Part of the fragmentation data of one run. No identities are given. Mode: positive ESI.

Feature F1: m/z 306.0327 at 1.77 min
strong (>30%): 248.231 279.013 288.258 289.190
medium (5-30%): 124.133 227.989 260.229 263.051 279.769 287.167

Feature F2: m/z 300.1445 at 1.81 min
strong (>30%): 253.168 282.236 283.196
medium (5-30%): 150.071 168.118 212.132 216.194 240.012 256.234 267.226

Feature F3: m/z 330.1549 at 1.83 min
strong (>30%): 186.053 207.046
medium (5-30%): 258.036 268.191 270.241 272.203 295.182 302.710 312.235 313.193

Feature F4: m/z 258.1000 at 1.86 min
strong (>30%): 240.171 241.209
medium (5-30%): 152.085 168.068 170.150 179.149 181.046 197.977 199.242 212.106

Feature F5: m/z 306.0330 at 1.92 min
strong (>30%): 138.993 306.033
medium (5-30%): 120.982 148.988 265.991
weak (<5%): 226.886 275.986

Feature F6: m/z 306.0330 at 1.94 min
strong (>30%): 220.868 248.071 269.986 279.046 288.150 289.264
medium (5-30%): 226.123 233.226 264.945 271.110

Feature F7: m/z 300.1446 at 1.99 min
strong (>30%): 165.015 264.194 283.240
medium (5-30%): 168.069 202.148 212.074 240.174 254.294 256.117 259.188

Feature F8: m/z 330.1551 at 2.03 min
strong (>30%): 185.988 207.060
medium (5-30%): 144.912 258.123 271.218 272.249 302.916 311.765 313.108
weak (<5%): 124.115

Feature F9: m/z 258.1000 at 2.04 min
strong (>30%): 240.258 241.187
medium (5-30%): 137.140 197.099 198.208 211.112 214.086 223.114 237.117 239.141

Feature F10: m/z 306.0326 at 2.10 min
strong (>30%): 138.993 306.033
medium (5-30%): 120.982 148.989 265.991
weak (<5%): 164.921 275.986 288.023

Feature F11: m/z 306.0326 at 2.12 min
strong (>30%): 136.985 278.922 287.138 288.243
medium (5-30%): 147.042 169.123 245.964 248.140 264.248 265.273

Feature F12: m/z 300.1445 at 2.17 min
strong (>30%): 282.244 283.279
medium (5-30%): 168.184 208.120 225.126 236.283 256.085 263.263 266.150 273.274

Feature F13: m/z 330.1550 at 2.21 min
strong (>30%): 207.083
medium (5-30%): 144.920 186.035 268.205 271.139 272.059 298.075 311.188 312.099 313.117

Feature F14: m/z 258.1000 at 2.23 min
strong (>30%): 240.089 241.106
medium (5-30%): 180.235 186.099 197.829 212.084 222.115 223.177 230.183 239.078

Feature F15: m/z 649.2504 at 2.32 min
strong (>30%): 299.046 631.143
medium (5-30%): 301.057 326.058 351.045 427.182 428.082 429.095 531.139 617.209

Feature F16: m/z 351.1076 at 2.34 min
strong (>30%): 210.103 211.114 333.321
medium (5-30%): 171.176 172.128 219.225 291.202 293.070 304.295 331.373

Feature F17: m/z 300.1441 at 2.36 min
strong (>30%): 283.114
medium (5-30%): 168.033 200.113 268.180 272.035 281.315 282.116
weak (<5%): 236.180 251.991 255.165

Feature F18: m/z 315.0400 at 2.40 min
strong (>30%): 282.925 287.066 297.040
medium (5-30%): 187.094 218.959 254.124 255.030 296.134 298.073 300.024

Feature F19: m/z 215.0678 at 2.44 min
strong (>30%): 118.987
medium (5-30%): 83.022 96.958 100.999 164.955
weak (<5%): 137.018

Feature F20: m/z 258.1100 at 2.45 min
strong (>30%): 104.107
medium (5-30%): 184.073

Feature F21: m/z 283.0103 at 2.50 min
strong (>30%): 89.060 132.942 176.993 265.113
medium (5-30%): 195.161 221.154 229.024 239.076 241.155 247.185

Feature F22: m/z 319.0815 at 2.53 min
strong (>30%): 277.075 287.202 301.190 302.168
medium (5-30%): 135.884 149.028 189.126 190.974 223.060 227.104

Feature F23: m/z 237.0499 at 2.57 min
strong (>30%): 104.091 205.088 219.160
medium (5-30%): 119.045 159.074 164.134 177.155 179.168 218.255 220.088

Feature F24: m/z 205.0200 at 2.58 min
strong (>30%): 149.027 188.036
medium (5-30%): 104.080 159.073 163.032 171.990 175.159 187.140
weak (<5%): 85.060 161.111

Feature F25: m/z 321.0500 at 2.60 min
strong (>30%): 194.968 277.138
medium (5-30%): 261.088 279.045 289.035 302.311 303.273
weak (<5%): 233.111 239.076 243.118

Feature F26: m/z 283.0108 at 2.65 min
strong (>30%): 89.057 132.916 177.083 194.989 265.238
medium (5-30%): 208.971 221.207 240.801 255.189 266.166

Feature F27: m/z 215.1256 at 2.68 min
strong (>30%): 119.010
medium (5-30%): 83.058 96.998 101.060 165.039 183.169 197.198

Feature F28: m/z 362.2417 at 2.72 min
strong (>30%): 226.969 287.247 327.030 330.229 344.236 345.196
medium (5-30%): 277.174 281.122 302.202 329.243

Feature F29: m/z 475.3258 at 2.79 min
strong (>30%): 387.227 392.939 415.221 417.003 430.907 457.199 458.246
medium (5-30%): 394.037 419.182 443.103

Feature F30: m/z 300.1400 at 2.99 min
strong (>30%): 259.197 282.119 283.109
medium (5-30%): 168.116 241.143 241.978 268.140
weak (<5%): 169.100 223.128 254.135

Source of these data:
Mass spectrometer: LTQ Velos ETD
Method: LC-MS/MS lipidomics, positive mode
Run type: pooled QC
Dataset: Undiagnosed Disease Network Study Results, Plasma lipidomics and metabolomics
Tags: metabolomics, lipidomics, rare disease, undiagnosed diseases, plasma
